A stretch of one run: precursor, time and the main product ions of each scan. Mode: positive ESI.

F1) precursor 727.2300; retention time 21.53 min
281.208=20 403.296=13 429.303=13 438.037=21 469.130=14 482.219=14 543.458=18 567.312=18 569.598=24 629.790=21 683.613=27 709.347=29 710.891=100 718.234=50

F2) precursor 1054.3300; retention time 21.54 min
298.808=37 683.201=44 691.452=51 770.157=70 807.729=51 830.877=67 873.422=55 904.216=25 966.438=100 985.928=58 994.682=28 996.516=44 1013.588=22 1036.965=48

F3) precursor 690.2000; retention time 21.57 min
149.045=40 221.085=34 223.082=53 343.017=84 344.017=77 345.014=100 346.015=35 357.070=53 358.070=47 359.066=57 361.028=59 362.028=46 363.025=70 433.087=45

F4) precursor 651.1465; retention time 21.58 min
221.210=100 355.110=91 429.256=50 467.542=28 489.183=72 519.369=24 531.123=27 563.304=55 566.186=19 591.187=43 592.064=20 593.524=58 607.144=25 633.474=41

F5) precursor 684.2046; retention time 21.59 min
149.046=29 207.033=9 221.085=45 225.044=26 239.096=13 267.000=9 281.052=18 285.011=18 299.063=13 341.019=100 355.072=67 359.030=72 400.986=16 429.091=40

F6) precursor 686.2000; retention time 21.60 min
149.046=46 221.085=66 225.044=37 281.053=23 341.019=90 342.020=52 343.017=100 355.072=52 356.072=29 357.069=61 359.030=64 360.031=38 361.028=68 431.089=51

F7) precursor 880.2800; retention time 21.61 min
163.061=4 181.072=1 207.070=2 223.064=4 225.062=1 237.080=100 238.081=25 239.077=22 281.048=1 311.099=6 312.100=2 313.098=2 315.883=1 769.549=1

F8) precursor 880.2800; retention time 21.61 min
237.053=10 238.112=3 239.123=2 311.108=1 609.253=2 829.357=2 830.643=18 831.334=100

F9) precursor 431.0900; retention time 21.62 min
147.066=9 149.046=29 149.063=5 151.042=11 167.056=4 225.044=5 326.987=8 341.019=18 342.020=14 343.017=100 359.030=11 360.031=12 361.028=80 431.088=11

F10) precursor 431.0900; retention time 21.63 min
320.919=1 341.033=14 342.075=13 343.031=100 359.010=2 360.167=5 361.020=11

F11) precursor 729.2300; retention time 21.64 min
91.917=92 113.870=76 127.972=75 211.850=90 283.309=85 361.142=100 511.254=96 515.368=74 524.942=74

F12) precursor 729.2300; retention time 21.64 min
384.440=8 631.958=8 644.350=19 646.260=9 655.221=30 669.758=16 671.437=14 691.512=10 693.164=23 694.539=10 700.571=9 710.898=33 711.810=100 712.746=57

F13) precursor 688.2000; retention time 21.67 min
149.046=43 221.085=51 223.081=33 341.019=28 342.020=40 343.017=100 344.017=41 345.015=43 357.069=59 358.070=27 361.028=72 362.027=28 363.026=31 431.089=30

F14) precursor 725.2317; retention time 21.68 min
413.090=9 421.227=15 429.124=9 505.337=9 567.431=9 583.350=10 665.194=30 666.469=13 667.295=28 689.234=19 707.617=100 708.623=34 716.066=11 717.012=20

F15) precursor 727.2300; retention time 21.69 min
397.251=31 419.235=25 553.237=24 565.124=29 639.299=38 642.275=30 666.989=25 669.310=44 677.314=24 683.003=22 709.109=61 710.004=52 710.808=80 718.288=100

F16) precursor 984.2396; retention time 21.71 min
149.046=20 223.065=21 225.044=18 266.999=17 281.052=54 285.011=38 299.061=21 341.019=48 342.020=15 343.017=21 355.071=100 356.071=40 357.069=51 359.031=30

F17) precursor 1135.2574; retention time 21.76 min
395.253=30 540.315=27 692.659=36 744.432=32 863.302=45 878.849=30 995.445=43 1011.379=70 1051.297=100 1078.418=37 1088.854=26 1100.108=37 1118.048=45 1119.446=31

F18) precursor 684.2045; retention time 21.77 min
147.066=9 149.046=28 221.085=45 225.044=27 239.096=14 267.000=9 281.053=18 285.011=18 299.063=12 341.019=100 355.071=66 359.030=70 400.986=17 429.091=36

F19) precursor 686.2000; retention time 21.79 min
149.046=54 221.085=69 225.044=40 341.019=97 342.020=52 343.017=100 355.072=54 356.072=33 357.069=68 359.030=69 360.031=33 361.028=74 429.090=26 431.089=45

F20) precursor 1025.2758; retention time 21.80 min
429.279=41 486.342=32 617.297=29 760.283=39 832.233=37 937.135=71 940.545=49 965.258=100 979.845=29 987.159=38 988.779=54 1006.864=57 1007.732=59 1010.613=53

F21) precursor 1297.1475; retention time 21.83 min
1174.260=2 1175.177=10 1190.980=2 1208.203=2 1249.114=25 1263.108=100 1264.496=5 1265.199=16 1280.469=2 1281.170=5

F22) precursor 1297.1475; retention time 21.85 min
1160.139=1 1173.140=2 1174.166=13 1190.283=2 1207.250=2 1248.099=23 1260.732=1 1262.117=100 1263.234=4 1264.151=18 1280.011=7

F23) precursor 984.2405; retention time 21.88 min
149.045=28 267.001=31 281.051=47 285.010=49 286.011=24 299.062=27 341.019=44 342.020=24 343.016=23 355.071=100 356.072=53 357.069=54 359.031=38 361.028=29

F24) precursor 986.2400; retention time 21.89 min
373.217=2 431.178=2 448.024=2 847.194=10 860.115=3 861.272=18 863.250=12 877.204=9 878.333=24 879.190=100 880.027=2 951.126=3 968.089=3 969.077=2

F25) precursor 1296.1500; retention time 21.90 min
1159.054=2 1173.138=12 1189.208=3 1206.181=2 1247.112=20 1261.046=100 1261.840=3 1263.036=17 1278.370=1 1279.111=5

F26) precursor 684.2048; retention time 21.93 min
149.045=30 207.033=9 221.085=43 225.044=27 239.096=12 267.000=8 281.052=19 285.011=18 299.063=12 341.019=100 355.071=67 359.030=68 400.986=16 429.090=38

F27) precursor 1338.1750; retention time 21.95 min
584.131=15 645.266=15 990.282=13 1079.142=16 1159.917=15 1162.131=12 1176.134=31 1248.858=10 1250.132=100 1252.881=25 1265.274=12 1277.942=11 1279.346=32 1319.430=17

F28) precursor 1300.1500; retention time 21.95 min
1175.226=1 1176.492=3 1177.165=14 1193.182=5 1210.248=1 1250.190=1 1251.271=28 1265.126=100 1266.287=3 1267.185=23 1283.068=10

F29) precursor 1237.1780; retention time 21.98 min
1027.053=4 1100.078=4 1101.055=24 1114.241=2 1115.117=15 1130.078=2 1131.157=4 1189.005=100 1201.904=5 1203.129=78 1205.041=33 1205.752=2 1219.797=2 1221.067=26

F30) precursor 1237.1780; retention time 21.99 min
1025.158=2 1026.057=3 1099.222=4 1100.046=21 1113.232=2 1114.111=14 1130.145=4 1188.006=100 1188.876=1 1201.994=73 1202.946=4 1204.054=33 1219.956=23 1220.780=1

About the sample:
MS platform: LTQ Velos ETD
Study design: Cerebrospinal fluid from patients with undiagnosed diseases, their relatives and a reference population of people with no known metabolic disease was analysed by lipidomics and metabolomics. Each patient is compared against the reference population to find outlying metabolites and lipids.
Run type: blank
Method: LC-MS/MS lipidomics, positive mode
Dataset: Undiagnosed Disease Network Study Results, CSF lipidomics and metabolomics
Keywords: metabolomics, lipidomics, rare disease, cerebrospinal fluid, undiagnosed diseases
